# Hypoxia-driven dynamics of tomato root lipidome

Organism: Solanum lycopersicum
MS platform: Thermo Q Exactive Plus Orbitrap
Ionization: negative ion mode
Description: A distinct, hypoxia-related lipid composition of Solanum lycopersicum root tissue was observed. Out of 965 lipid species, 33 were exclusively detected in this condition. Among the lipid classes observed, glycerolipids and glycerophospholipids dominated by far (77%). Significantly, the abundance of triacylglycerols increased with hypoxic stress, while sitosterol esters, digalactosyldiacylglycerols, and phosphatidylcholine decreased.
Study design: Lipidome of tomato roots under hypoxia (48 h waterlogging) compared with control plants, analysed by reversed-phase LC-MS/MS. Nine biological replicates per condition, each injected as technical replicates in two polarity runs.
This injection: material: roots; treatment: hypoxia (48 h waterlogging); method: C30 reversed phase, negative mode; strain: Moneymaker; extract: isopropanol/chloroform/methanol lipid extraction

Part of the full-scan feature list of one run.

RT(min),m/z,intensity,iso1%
10.51,791.496,7.2e4,-
10.54,574.451,3.6e5,37
10.57,810.530,1.8e5,78
10.57,712.492,1.5e5,48
10.57,113.024,8.6e4,-
10.59,591.430,2.7e5,39
10.59,796.513,2.6e5,46
10.59,115.879,1.2e5,-
10.59,595.399,6.2e4,-
10.62,643.179,2.4e5,62
10.62,789.516,1.9e5,37
10.62,112.980,1.4e5,-
10.62,597.189,1.3e5,50
10.62,437.206,1.0e5,-
10.62,401.327,7.8e4,-
10.62,883.407,7.3e4,51
10.62,111.007,5.5e4,-
10.65,128.927,1.6e5,-
10.65,115.915,1.2e5,-
10.65,629.127,8.4e4,59
10.65,843.503,7.9e4,55
10.65,112.998,6.8e4,-
10.65,116.931,6.8e4,-
10.65,592.399,6.2e4,-
10.67,115.961,1.1e5,-
10.67,159.041,1.0e5,-
10.67,116.969,6.9e4,-
10.67,144.980,6.6e4,-
10.70,144.916,8.5e4,-
10.70,206.883,7.6e4,-
10.70,176.912,6.9e4,-
10.70,711.506,6.9e4,-
10.70,583.137,6.6e4,43
10.73,100.925,4.6e5,-
10.73,729.472,1.6e5,44
10.73,115.915,1.5e5,-
10.73,160.934,1.2e5,-
10.73,806.492,9.0e4,-
10.73,115.941,8.8e4,-
10.73,805.487,8.3e4,-
10.73,332.855,7.8e4,-
10.73,338.858,7.7e4,-
10.73,204.940,7.1e4,-
10.75,259.901,4.0e5,9
10.75,201.858,2.3e5,-
10.75,158.909,1.2e5,-
10.75,144.928,7.8e4,-
10.75,559.403,5.8e4,-
10.78,260.899,1.2e5,-
10.78,119.923,9.5e4,-
10.78,816.540,8.9e4,-
10.78,261.914,7.5e4,-
10.78,244.849,5.8e4,-
10.81,199.850,4.0e5,-
10.81,303.899,3.7e5,24
10.81,213.910,1.8e5,15
10.81,112.988,1.5e5,-
10.81,417.876,1.4e5,-
10.81,115.879,1.4e5,-
10.81,159.893,1.2e5,-
10.81,116.924,1.2e5,-
10.81,198.864,1.1e5,-
10.81,274.896,1.0e5,-
10.81,144.928,9.5e4,-
10.81,144.866,7.8e4,-
10.81,116.931,7.6e4,-
10.81,116.886,7.2e4,-
10.81,418.876,7.0e4,-
10.81,164.895,6.6e4,-
10.81,115.925,6.2e4,-
10.81,551.199,5.5e4,-
10.83,618.478,3.4e5,42
10.83,842.556,5.8e4,64
10.86,112.945,1.6e5,-
10.86,146.930,8.3e4,-
10.86,158.892,5.8e4,-
10.89,778.503,3.8e5,47
10.89,824.545,1.9e5,48
10.89,115.916,1.3e5,-
10.89,158.969,1.3e5,-
10.89,257.908,8.4e4,-
10.91,342.855,2.1e5,-
10.91,210.916,9.8e4,-
10.91,332.827,7.1e4,-
10.94,113.988,5.2e5,-
10.94,112.980,1.3e5,-
10.97,113.023,2.2e5,-
10.97,228.906,9.2e4,-
10.99,722.477,2.6e5,39
10.99,226.978,2.6e5,-
10.99,112.988,1.4e5,-
10.99,752.524,1.2e5,35
10.99,158.911,9.5e4,-
11.02,708.461,1.1e5,-
11.02,127.039,9.6e4,-
11.02,957.579,7.4e4,89
11.05,717.472,1.6e5,48
11.05,112.980,1.6e5,-
11.05,101.940,1.5e5,-
11.05,115.960,1.3e5,-
